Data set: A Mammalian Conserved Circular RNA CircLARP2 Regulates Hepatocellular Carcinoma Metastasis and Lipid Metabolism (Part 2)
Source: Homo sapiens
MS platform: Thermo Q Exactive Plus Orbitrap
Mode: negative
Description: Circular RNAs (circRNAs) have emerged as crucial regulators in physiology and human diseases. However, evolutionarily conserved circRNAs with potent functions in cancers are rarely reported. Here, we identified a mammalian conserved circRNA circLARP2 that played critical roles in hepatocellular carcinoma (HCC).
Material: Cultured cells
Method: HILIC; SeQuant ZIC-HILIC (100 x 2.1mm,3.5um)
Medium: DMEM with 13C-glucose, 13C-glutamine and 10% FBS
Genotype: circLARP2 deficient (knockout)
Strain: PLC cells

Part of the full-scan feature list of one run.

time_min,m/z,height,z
5.34,316.948,3.4e6,1
5.34,180.973,1.8e6,-
5.34,384.935,1.8e6,1
5.37,526.294,1.4e6,1
5.38,452.278,3.5e6,1
5.38,455.288,1.7e6,1
5.40,397.226,1.2e6,-
5.43,569.356,1.7e7,1
5.43,566.346,1.5e7,1
5.43,637.344,2.3e6,1
5.43,634.334,1.9e6,1
5.43,578.386,1.1e6,-
5.44,579.390,1.7e6,1
5.44,581.396,1.6e6,1
5.46,465.300,3.3e6,1
5.46,608.318,1.9e6,1
5.46,621.361,1.4e6,-
5.47,543.341,2.4e7,1
5.47,540.331,2.1e7,1
5.47,553.374,1.6e7,1
5.47,551.367,1.3e7,-
5.47,555.380,1.3e7,1
5.47,550.364,9.6e6,-
5.47,552.371,9.6e6,-
5.47,549.361,7.6e6,-
5.47,548.357,6.5e6,-
5.47,557.387,6.3e6,1
5.47,547.354,3.6e6,-
5.47,546.351,3.4e6,-
5.47,611.328,2.1e6,-
5.47,483.320,1.7e6,1
5.47,480.310,1.5e6,-
5.47,619.355,1.3e6,-
5.47,623.368,1.1e6,-
5.51,478.294,1.0e7,1
5.51,481.304,5.7e6,1
5.51,546.281,1.5e6,1
5.54,468.331,1.2e6,-
5.55,464.318,3.4e6,-
5.55,460.305,2.2e6,-
5.55,520.265,2.8e6,1
5.55,461.308,2.6e6,-
5.55,523.275,1.3e6,1
5.55,588.253,1.1e6,1
5.56,452.278,2.1e7,1
5.56,455.288,9.5e6,1
5.56,465.321,5.1e6,1
5.56,463.315,4.1e6,-
5.56,467.328,4.0e6,-
5.56,495.348,3.4e6,1
5.56,462.312,3.1e6,-
5.56,469.335,1.9e6,1
5.56,458.298,1.5e6,-
5.56,459.302,1.3e6,-
5.59,569.356,2.1e7,1
5.59,566.346,1.6e7,1
5.59,637.344,2.6e6,1
5.59,579.390,2.0e6,-
5.59,581.396,1.9e6,1
5.59,577.383,1.5e6,-
5.59,583.403,1.4e6,1
5.59,578.386,1.4e6,-
5.59,580.393,1.3e6,-
5.59,509.335,1.2e6,1
5.59,705.331,1.1e6,-
5.60,634.334,2.0e6,1
5.66,493.344,1.2e6,1
5.67,478.294,2.2e7,1
5.67,481.304,1.3e7,1
5.67,546.281,3.5e6,1
5.67,549.291,2.3e6,1
5.67,614.269,1.6e6,1
5.67,491.337,1.2e6,-
5.67,578.219,1.1e6,1
5.71,200.859,1.6e6,-
5.71,192.929,1.9e6,-
5.73,396.891,2.1e6,1
5.73,384.935,2.1e6,-
5.73,328.903,1.9e6,-
5.73,452.923,1.8e6,-
5.73,520.910,1.2e6,1
5.73,134.894,1.1e6,-
5.76,592.323,1.5e6,1
5.77,524.335,1.1e7,1
5.77,527.345,1.7e6,1
5.81,284.877,1.6e6,-
5.81,222.841,1.5e6,-
5.81,312.909,1.1e6,1
5.84,293.179,1.7e6,-
5.87,572.258,1.5e6,1
5.87,436.283,3.0e7,1
5.87,439.293,8.0e6,1
5.87,327.233,7.2e6,1
5.87,504.271,4.1e6,1
5.87,449.327,3.2e6,1
5.87,325.184,2.8e6,1
5.87,451.333,2.7e6,-
5.87,447.320,2.6e6,-
5.87,550.351,2.3e6,1
5.87,445.313,1.7e6,-
5.87,536.208,1.3e6,1
5.87,453.340,1.3e6,-
5.87,448.323,1.3e6,-
5.87,446.317,1.1e6,-
5.87,507.281,1.1e6,1
5.88,529.361,3.7e6,1
5.88,526.351,3.2e6,1
5.88,539.395,2.5e6,1
5.88,541.402,2.2e6,1
5.88,537.388,2.2e6,1
5.88,535.381,1.1e6,-
5.88,543.408,1.1e6,1
5.89,271.228,2.4e6,1
5.96,462.299,8.3e6,1
5.96,465.309,3.2e6,1
5.96,530.286,1.4e6,1
5.96,466.294,1.1e6,1
5.98,555.377,1.5e6,1
5.98,552.367,1.3e6,1
6.04,303.233,2.0e7,1
6.04,371.220,2.4e6,1
6.04,439.208,1.1e6,1
6.04,403.158,1.0e6,1
6.08,367.264,1.2e6,1
6.15,146.938,1.1e6,-
6.19,279.233,4.3e6,1
6.19,480.309,3.5e6,1
6.19,379.158,1.6e6,-
6.21,429.195,1.9e6,1
6.22,131.944,1.1e6,-
6.22,190.928,1.8e6,-
6.26,405.265,1.4e6,1
6.29,568.362,5.0e6,1
6.29,571.372,3.4e6,1
6.29,581.406,2.0e6,-
6.29,583.412,2.0e6,1
6.29,573.379,1.6e6,1
6.29,580.402,1.5e6,-
6.29,582.409,1.4e6,-
6.29,585.419,1.4e6,1
6.29,579.399,1.4e6,-
6.29,578.396,1.3e6,-
6.36,329.248,3.8e6,1
6.37,480.309,1.7e7,1
6.37,483.319,4.7e6,1
6.37,548.297,2.9e6,1
6.37,485.326,2.3e6,1
6.37,492.350,2.1e6,-
6.37,493.353,2.0e6,-
6.37,495.360,1.9e6,-
6.37,490.343,1.8e6,-
6.37,494.356,1.8e6,-
6.37,491.346,1.6e6,-
6.37,497.366,1.3e6,1
6.37,488.336,1.3e6,-
6.38,616.284,1.1e6,1
6.47,339.200,2.5e6,-
6.49,388.253,1.2e6,1
6.52,284.877,1.6e6,-
6.57,552.367,1.6e6,1
6.57,334.906,1.1e6,-
6.58,248.960,7.1e6,-
6.58,180.973,2.8e6,1
6.58,198.931,2.2e6,-
6.60,305.248,1.6e6,1
6.60,381.231,1.0e6,-
6.62,316.948,5.5e6,-
6.62,384.935,3.0e6,-
6.62,520.910,1.9e6,-
6.62,588.898,1.5e6,-
6.64,452.923,2.6e6,-
6.64,306.919,1.1e6,1
6.68,464.314,9.9e6,1
6.68,467.324,2.8e6,1
6.68,532.302,1.8e6,1
6.68,499.364,1.1e6,1
6.68,469.331,1.1e6,1
6.71,355.158,7.7e6,1
6.71,255.233,5.8e6,1
6.71,102.932,2.5e6,1
6.71,323.220,1.7e6,1
6.71,356.160,1.2e6,1
6.71,181.054,1.2e6,1
6.71,371.153,1.2e6,1
6.71,365.191,1.1e6,1
6.75,248.960,5.1e6,1
6.75,316.948,3.6e6,1
6.75,384.935,1.8e6,1
6.75,452.923,1.6e6,1
6.77,200.859,1.7e6,-
6.79,281.248,2.0e7,1
6.79,381.174,6.0e6,1
6.79,397.168,1.6e6,1
6.79,485.211,1.2e6,1
6.80,349.236,2.7e6,1
6.80,417.223,2.0e6,1
6.89,396.891,2.3e6,-
6.89,328.903,1.7e6,-
7.03,192.929,1.5e6,-
7.03,457.226,1.1e6,1
